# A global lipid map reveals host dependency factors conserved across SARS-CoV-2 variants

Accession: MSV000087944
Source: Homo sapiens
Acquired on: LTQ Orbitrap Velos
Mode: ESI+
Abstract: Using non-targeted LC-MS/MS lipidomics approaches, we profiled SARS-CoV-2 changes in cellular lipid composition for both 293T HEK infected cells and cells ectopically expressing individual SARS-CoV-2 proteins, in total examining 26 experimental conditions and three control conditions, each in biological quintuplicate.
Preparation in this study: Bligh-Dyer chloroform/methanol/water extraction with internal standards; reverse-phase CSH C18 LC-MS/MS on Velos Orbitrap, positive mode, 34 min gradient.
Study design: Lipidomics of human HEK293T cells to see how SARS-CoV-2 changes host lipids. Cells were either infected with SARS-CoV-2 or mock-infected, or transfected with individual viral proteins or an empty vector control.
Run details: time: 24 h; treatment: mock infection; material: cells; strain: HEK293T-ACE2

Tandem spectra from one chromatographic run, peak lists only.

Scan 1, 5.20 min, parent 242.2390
123.004 6
141.173 10
154.186 6
169.167 5
182.072 10
184.230 100
207.049 15
213.210 31
224.217 33
225.189 6

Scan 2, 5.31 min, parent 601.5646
227.223 42
228.271 6
301.143 8
541.245 7
543.305 5
565.406 6
579.172 7
582.704 7
583.521 33
584.424 100

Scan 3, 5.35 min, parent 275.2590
85.086 3
107.058 100
111.132 3
191.126 3
199.229 4
215.149 4
217.126 3
240.139 3
257.234 26
258.246 8

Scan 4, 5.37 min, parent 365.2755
266.249 100
267.252 4
268.255 6
303.229 3
304.223 84
327.302 3
365.276 18

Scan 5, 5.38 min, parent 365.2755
266.244 14
303.343 7
304.212 100
327.323 10
347.200 6

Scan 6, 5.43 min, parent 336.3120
123.081 7
163.016 4
164.108 4
239.222 3
274.195 15
275.198 100
300.199 3
300.274 6
318.211 7
318.246 7

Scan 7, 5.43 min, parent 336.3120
164.159 3
193.128 2
274.175 7
275.209 51
276.176 4
290.204 3
294.168 3
300.223 16
318.255 32
319.280 100

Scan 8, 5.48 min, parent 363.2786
133.087 9
195.124 4
266.249 100
302.226 61
327.302 7
363.279 20

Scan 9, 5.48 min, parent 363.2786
89.054 6
133.005 6
177.077 5
195.088 23
257.161 6
266.219 25
301.374 4
302.206 100
327.261 30

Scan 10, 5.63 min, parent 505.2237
105.027 34
119.090 23
223.059 12
244.990 26
263.050 26
369.135 18
381.117 18
383.140 56
399.074 58
487.215 100

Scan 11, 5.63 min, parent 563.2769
475.427 4
501.453 6
502.348 11
503.383 8
517.470 7
518.408 4
527.523 7
544.505 25
545.406 100
546.423 40

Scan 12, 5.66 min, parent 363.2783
266.249 100
302.226 52
327.302 9
363.279 17

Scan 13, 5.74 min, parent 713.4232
159.051 5
216.037 94
298.135 59
416.200 13
459.241 5
499.283 100
538.359 7
581.336 46
695.314 24
696.461 5

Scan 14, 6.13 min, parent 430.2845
123.128 13
208.905 10
218.859 16
342.065 16
349.322 18
369.335 12
385.334 13
395.278 24
412.344 100
413.336 30

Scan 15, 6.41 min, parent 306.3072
91.056 14
92.040 7
212.212 48
213.222 100
214.246 7

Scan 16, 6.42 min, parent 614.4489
227.142 38
596.574 14
597.538 100

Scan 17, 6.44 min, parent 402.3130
133.087 18
166.097 25
184.078 26
187.837 19
271.156 17
272.159 87
273.162 100
279.159 17
384.295 18
384.335 27

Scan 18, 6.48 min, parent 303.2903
89.116 30
91.074 7
107.041 100
163.173 4
212.205 34
240.186 3
241.252 18
257.266 4
267.166 3
285.192 13

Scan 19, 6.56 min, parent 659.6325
176.161 14
268.279 14
329.304 100
331.351 32
358.186 12
459.359 14
539.338 12
637.454 17
641.389 13
642.533 89

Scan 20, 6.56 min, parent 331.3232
268.265 11
269.268 27
270.271 100
331.324 19

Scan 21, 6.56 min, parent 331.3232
268.316 12
269.345 32
270.302 100

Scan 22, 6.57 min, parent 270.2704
96.101 10
97.096 9
98.882 7
111.137 6
185.167 11
194.124 27
211.184 20
212.107 100
213.244 37
241.266 23

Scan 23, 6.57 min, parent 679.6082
133.086 13
134.090 2
177.113 4
247.207 2
248.211 2
290.247 41
291.232 5
292.237 6
351.300 100
618.542 3

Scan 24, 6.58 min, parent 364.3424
109.101 6
129.907 4
137.132 4
151.097 24
269.264 4
302.225 13
303.229 100
308.115 4
324.862 4
346.275 8

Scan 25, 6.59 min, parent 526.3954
227.168 33
385.280 4
508.513 13
509.344 100

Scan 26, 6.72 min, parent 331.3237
115.087 5
116.090 3
268.265 12
269.268 26
270.271 100
331.323 19

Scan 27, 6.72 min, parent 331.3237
269.314 29
270.281 100

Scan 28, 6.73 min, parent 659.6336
227.197 23
329.117 21
460.380 31
473.453 23
559.409 27
579.408 34
598.102 19
623.530 29
641.430 100
642.491 69

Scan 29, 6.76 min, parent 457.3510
377.252 1
457.351 100

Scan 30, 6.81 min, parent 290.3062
109.065 8
127.076 33
139.112 16
147.828 8
169.087 100
185.118 30
227.129 49
272.166 20
272.203 10
273.135 16

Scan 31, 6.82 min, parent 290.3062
160.149 2
162.177 3
168.184 4
169.122 8
227.178 11
230.218 3
247.978 3
273.170 100

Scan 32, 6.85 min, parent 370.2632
222.220 12
227.169 31
238.024 10
310.211 16
324.287 12
325.162 15
328.178 9
334.315 13
352.283 100
353.282 49

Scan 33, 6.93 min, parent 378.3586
227.174 36
228.210 69
304.324 4
318.289 7
319.221 3
320.359 3
336.168 3
342.290 6
360.290 58
361.338 100

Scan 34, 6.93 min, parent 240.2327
100.115 100
136.155 22
150.118 63
152.198 19
168.205 20
180.179 44
194.210 20
207.263 22
222.159 67
223.212 36

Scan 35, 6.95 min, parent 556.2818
133.086 33
177.113 8
217.019 5
301.113 100
345.140 21
389.166 12
539.256 5

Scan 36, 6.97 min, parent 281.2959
123.118 12
137.106 7
193.089 12
221.151 21
223.100 10
235.175 10
245.181 23
253.167 7
263.159 100
264.198 19

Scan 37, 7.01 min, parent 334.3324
113.141 5
115.101 11
139.099 6
171.048 10
181.097 9
209.237 5
292.290 8
306.251 6
316.216 50
317.323 100

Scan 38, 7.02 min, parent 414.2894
98.118 7
281.277 4
285.240 22
351.341 7
354.424 7
355.275 7
369.271 9
395.466 5
396.385 51
397.284 100

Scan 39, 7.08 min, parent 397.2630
107.071 16
187.004 10
193.102 4
271.109 51
317.245 100
337.274 4
351.260 7
361.337 6
379.233 29
388.747 5

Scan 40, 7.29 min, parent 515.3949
104.107 25
184.074 53
258.111 1
258.280 14
332.319 2
497.375 4
515.393 100

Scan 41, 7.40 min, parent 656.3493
199.086 11
255.186 12
463.299 10
541.373 88
596.478 10
620.274 7
621.441 9
637.715 17
638.571 52
639.481 100

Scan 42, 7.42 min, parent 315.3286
268.264 6
269.268 54
270.271 20
315.329 100

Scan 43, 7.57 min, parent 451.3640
133.006 48
177.052 36
221.072 9
257.175 66
283.115 100
301.090 31
363.296 17
407.260 19
415.359 12
433.257 76

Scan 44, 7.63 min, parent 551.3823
104.107 2
146.982 98
346.335 51
368.317 5
492.309 100
551.382 25

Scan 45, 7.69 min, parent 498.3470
104.095 7
184.047 27
185.054 13
186.042 9
478.307 5
479.731 10
480.379 100
480.987 4

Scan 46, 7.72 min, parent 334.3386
91.071 16
92.081 9
240.286 45
241.288 100
242.260 9

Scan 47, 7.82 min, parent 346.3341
121.133 16
135.074 20
136.066 7
149.102 10
156.094 6
163.139 8
172.158 7
271.236 13
272.246 100
328.238 19

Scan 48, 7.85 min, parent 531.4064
184.076 32
185.081 15
186.075 7
511.566 6
512.484 43
513.455 100

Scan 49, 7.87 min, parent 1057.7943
104.107 52
184.074 72
258.111 2
346.335 2
511.390 15
529.401 100

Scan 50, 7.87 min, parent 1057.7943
511.436 17
528.568 6
529.449 100
530.407 2
543.451 7
631.929 5
632.539 22

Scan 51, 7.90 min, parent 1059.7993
104.107 75
105.111 13
184.074 100
185.078 18
186.079 7
511.392 7
512.394 11
529.402 42
530.405 68
531.408 40

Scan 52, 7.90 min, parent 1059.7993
511.394 12
512.427 17
513.407 9
529.396 82
530.425 100
531.429 46
544.471 7
632.566 16
633.553 28
634.520 14

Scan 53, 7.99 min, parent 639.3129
369.184 7
393.089 4
394.091 7
395.093 7
526.185 11
527.188 27
582.248 22
583.251 100
611.328 7
639.316 22

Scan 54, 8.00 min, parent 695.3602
581.491 11
591.234 12
635.467 14
637.461 16
639.189 100
656.664 19
657.417 18
676.746 29
677.630 72
678.446 12

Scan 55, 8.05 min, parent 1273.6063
469.114 2
525.204 13
581.226 41
637.253 100

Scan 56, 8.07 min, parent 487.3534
346.366 41
426.291 5
468.722 10
469.413 100

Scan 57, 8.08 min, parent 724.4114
216.031 22
517.363 30
533.405 35
574.458 42
579.152 17
617.844 84
674.951 22
705.462 47
706.486 100
707.518 45

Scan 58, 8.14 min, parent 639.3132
338.028 3
393.087 4
394.091 6
395.093 6
471.127 2
526.185 13
527.188 26
582.249 21
583.251 100
639.315 19

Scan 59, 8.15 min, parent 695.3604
184.167 21
601.748 17
607.600 23
621.511 18
634.620 19
635.499 32
639.438 100
676.921 96
677.755 38
678.571 54

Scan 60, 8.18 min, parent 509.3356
120.967 3
145.998 2
184.074 12
346.335 6
448.283 13
466.294 100
509.335 10

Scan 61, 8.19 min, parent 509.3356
184.064 9
327.094 2
448.294 99
453.333 4
465.455 3
466.320 100
491.336 18

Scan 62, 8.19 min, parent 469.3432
154.992 4
272.295 9
409.403 4
413.088 18
423.220 5
426.253 100
440.140 3
450.384 9
451.407 20
452.350 6

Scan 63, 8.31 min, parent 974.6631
283.216 93
415.170 4
437.135 3
481.378 2
675.436 4
869.513 3
913.452 5
955.822 6
956.876 37
957.634 100

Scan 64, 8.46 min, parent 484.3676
104.107 95
105.111 32
106.112 6
184.074 13
185.078 6
186.079 4
484.368 100

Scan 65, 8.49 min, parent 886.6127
283.187 86
415.214 2
587.243 5
825.391 2
868.703 34
869.572 100

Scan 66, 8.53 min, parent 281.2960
281.099 1
281.137 1
281.191 1
281.223 1
281.241 1
281.257 2
281.267 2
281.296 100

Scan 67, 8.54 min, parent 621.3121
509.201 18
561.575 4
565.167 100
565.879 3
602.565 4
603.494 12

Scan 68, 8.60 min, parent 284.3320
283.284 11
284.296 13
284.332 100

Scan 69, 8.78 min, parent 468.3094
327.260 33
407.395 3
408.368 2
423.418 9
432.412 2
449.473 13
450.309 100
451.289 11

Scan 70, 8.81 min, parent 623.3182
502.775 3
565.318 12
566.295 83
567.274 100
623.321 62

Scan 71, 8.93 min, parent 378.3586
100.101 3
101.131 4
156.092 53
157.148 58
318.261 7
333.298 100
336.291 3
342.334 4
360.262 30
361.353 7

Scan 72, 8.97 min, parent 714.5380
283.241 100
327.289 2
415.224 8
653.514 2
695.930 9
696.863 27
697.521 97

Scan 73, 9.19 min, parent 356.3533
295.188 32
296.205 100
297.161 13
311.293 8
315.180 8
320.217 9
337.374 7
338.271 59
339.269 32
356.358 54

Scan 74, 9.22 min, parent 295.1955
123.068 14
137.137 9
149.188 12
181.150 12
207.152 8
233.264 8
235.155 18
249.123 8
259.200 16
277.130 100

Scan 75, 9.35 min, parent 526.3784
184.018 27
185.027 12
186.028 8
506.399 4
507.423 20
508.394 100

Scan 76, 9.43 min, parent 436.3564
99.032 9
124.944 58
184.034 100
376.256 12
390.269 7
391.318 62
400.384 7
417.424 12
418.344 72
419.261 15

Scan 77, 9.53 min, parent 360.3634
92.105 2
268.270 100
269.140 7
342.161 5
343.103 7

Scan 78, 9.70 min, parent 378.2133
123.158 10
290.262 7
318.338 18
320.351 8
336.268 7
343.222 9
346.254 8
359.371 10
360.306 100
361.359 13

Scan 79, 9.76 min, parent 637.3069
337.013 11
363.146 2
393.059 35
413.007 4
449.153 4
469.123 9
525.179 9
581.261 50
619.500 3
637.304 100

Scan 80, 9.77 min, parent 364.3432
272.318 16
290.264 15
345.313 5
346.336 25
347.310 100

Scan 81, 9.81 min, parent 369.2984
123.096 7
209.055 7
281.141 9
295.177 13
309.304 20
327.190 9
333.203 6
350.390 8
351.343 37
369.296 100

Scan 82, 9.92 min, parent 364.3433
123.136 14
272.301 58
289.062 10
290.247 43
304.238 12
305.287 15
308.218 11
345.390 14
346.304 100
347.280 83

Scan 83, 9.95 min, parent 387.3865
324.327 8
325.331 22
326.334 100
387.387 33

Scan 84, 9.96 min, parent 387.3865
324.371 11
325.364 40
326.332 100

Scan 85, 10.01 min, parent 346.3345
97.132 6
121.040 11
135.071 13
149.098 7
253.286 17
254.281 46
271.292 34
272.290 100
290.278 11
328.292 9

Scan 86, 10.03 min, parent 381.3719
137.107 5
151.084 5
193.247 5
267.216 5
293.218 5
321.174 14
335.284 8
345.254 14
363.284 100
364.284 9

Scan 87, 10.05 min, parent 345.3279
97.125 6
121.109 9
135.175 9
149.089 5
252.285 17
253.242 35
270.297 35
271.289 100
289.348 11
327.295 10

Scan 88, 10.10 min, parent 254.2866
107.119 19
121.054 100
122.151 12
135.065 91
136.081 17
149.105 53
150.060 13
157.119 9
163.119 13
236.232 19

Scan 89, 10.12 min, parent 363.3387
148.975 3
247.011 6
253.273 21
270.323 25
271.303 100
289.314 69
305.209 2
307.150 4
344.387 15
345.344 63

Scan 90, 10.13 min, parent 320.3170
123.107 9
194.201 8
197.180 6
260.171 16
261.162 11
275.257 9
285.077 14
292.170 8
302.237 63
303.250 100

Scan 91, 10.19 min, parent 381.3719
109.138 5
123.108 7
151.064 5
193.136 6
267.205 5
317.336 6
321.081 11
335.295 6
345.340 13
363.256 100

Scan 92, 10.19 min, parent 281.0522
109.109 8
123.072 13
193.097 13
221.213 16
223.186 16
235.058 18
245.120 21
262.151 8
263.163 100
264.232 14

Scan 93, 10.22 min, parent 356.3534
139.071 11
266.935 9
268.006 12
296.214 21
310.309 17
311.247 21
312.366 9
321.099 13
338.241 100
339.238 45

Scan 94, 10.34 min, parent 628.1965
529.439 9
565.513 16
568.473 16
570.602 12
584.570 10
592.447 24
593.385 8
609.460 39
610.462 100
611.461 33

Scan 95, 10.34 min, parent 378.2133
97.080 11
115.126 8
123.059 12
290.279 10
318.250 18
320.289 9
332.236 9
359.328 16
360.263 100
361.269 12

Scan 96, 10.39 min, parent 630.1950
391.332 9
392.296 10
542.676 9
567.851 11
570.560 11
573.289 9
594.473 11
611.592 41
612.554 100
613.531 14

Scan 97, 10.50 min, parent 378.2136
97.061 11
112.897 10
114.998 11
290.190 10
318.171 14
320.367 11
332.263 10
342.365 10
360.238 100
361.271 31

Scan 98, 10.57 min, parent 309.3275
123.139 15
151.128 9
165.128 10
177.095 8
249.197 18
251.208 15
263.314 7
273.241 17
291.163 100
292.150 9

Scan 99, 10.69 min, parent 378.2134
248.078 12
318.281 12
319.227 16
320.332 14
332.386 12
333.332 12
334.375 10
342.372 12
360.385 100
361.333 31

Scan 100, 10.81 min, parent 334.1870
97.119 12
101.137 16
109.121 12
113.128 12
123.063 14
149.123 14
171.140 12
274.241 17
316.227 100
317.240 47

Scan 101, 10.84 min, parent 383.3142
193.117 13
251.137 20
295.172 21
323.172 56
327.182 13
337.279 15
347.323 33
364.666 18
365.310 100
366.297 16

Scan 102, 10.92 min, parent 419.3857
123.027 10
195.157 10
275.206 9
359.299 10
361.313 10
363.144 23
373.254 10
383.315 8
401.267 100
402.299 21

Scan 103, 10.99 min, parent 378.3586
99.030 7
115.130 6
123.035 10
279.205 6
318.329 18
320.298 8
332.406 7
336.336 6
360.248 100
361.341 46

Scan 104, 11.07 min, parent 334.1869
101.078 11
113.048 12
123.146 14
149.116 14
171.129 14
274.126 17
276.215 17
299.239 14
316.222 100
317.252 51

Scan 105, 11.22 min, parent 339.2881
151.193 9
155.115 11
251.123 8
275.333 7
279.259 13
281.200 8
293.335 14
303.307 18
321.250 100
322.317 7

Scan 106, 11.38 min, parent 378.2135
248.242 9
290.286 14
318.260 20
320.243 14
332.285 10
342.338 7
350.361 7
359.685 17
360.314 100
361.300 16

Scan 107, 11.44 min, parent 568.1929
371.048 17
505.372 22
507.418 27
508.382 31
519.133 45
523.465 34
532.527 20
549.494 84
550.458 100
551.436 23

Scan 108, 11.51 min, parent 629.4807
499.471 12
541.573 18
555.474 14
569.423 21
573.256 15
585.510 8
593.414 10
610.620 18
611.505 100
612.418 10

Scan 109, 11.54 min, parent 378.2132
97.136 10
109.128 6
290.337 6
314.937 6
318.290 17
320.190 8
332.327 7
342.266 10
360.224 100
361.261 13

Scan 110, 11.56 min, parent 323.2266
123.023 12
179.092 8
209.079 9
235.200 7
262.998 8
265.226 13
281.121 8
287.139 13
305.162 100
306.308 7

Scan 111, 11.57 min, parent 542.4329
123.117 48
124.120 25
283.264 8
284.267 11
285.270 7
301.294 5
340.322 49
341.325 100
342.328 88
542.433 50

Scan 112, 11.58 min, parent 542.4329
123.078 3
284.269 4
301.302 4
340.361 37
341.396 100
342.329 30
423.449 3

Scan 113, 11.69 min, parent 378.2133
97.024 11
123.101 9
290.329 10
318.161 17
320.351 12
332.233 8
342.215 11
359.283 12
360.299 100
361.253 11

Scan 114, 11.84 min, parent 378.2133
97.040 10
115.110 6
123.039 7
290.239 8
318.226 14
320.220 9
332.257 10
334.408 7
360.260 100
361.295 19

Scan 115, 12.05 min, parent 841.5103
581.435 100
711.398 5
753.578 6
767.638 8
781.724 9
783.529 7
805.665 7
822.742 11
823.683 29
824.540 5

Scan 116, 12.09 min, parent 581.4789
185.016 18
341.277 3
451.297 2
469.341 100
521.375 4
535.194 2
545.525 2
562.614 4
563.408 10
564.392 3

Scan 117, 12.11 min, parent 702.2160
355.013 21
371.001 25
428.961 48
444.985 36
613.514 26
641.553 19
642.563 24
666.863 30
683.550 95
684.570 100

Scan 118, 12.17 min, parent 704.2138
447.159 13
641.690 17
643.579 34
644.794 16
645.737 20
658.831 12
668.707 26
685.591 83
686.589 100
687.543 12
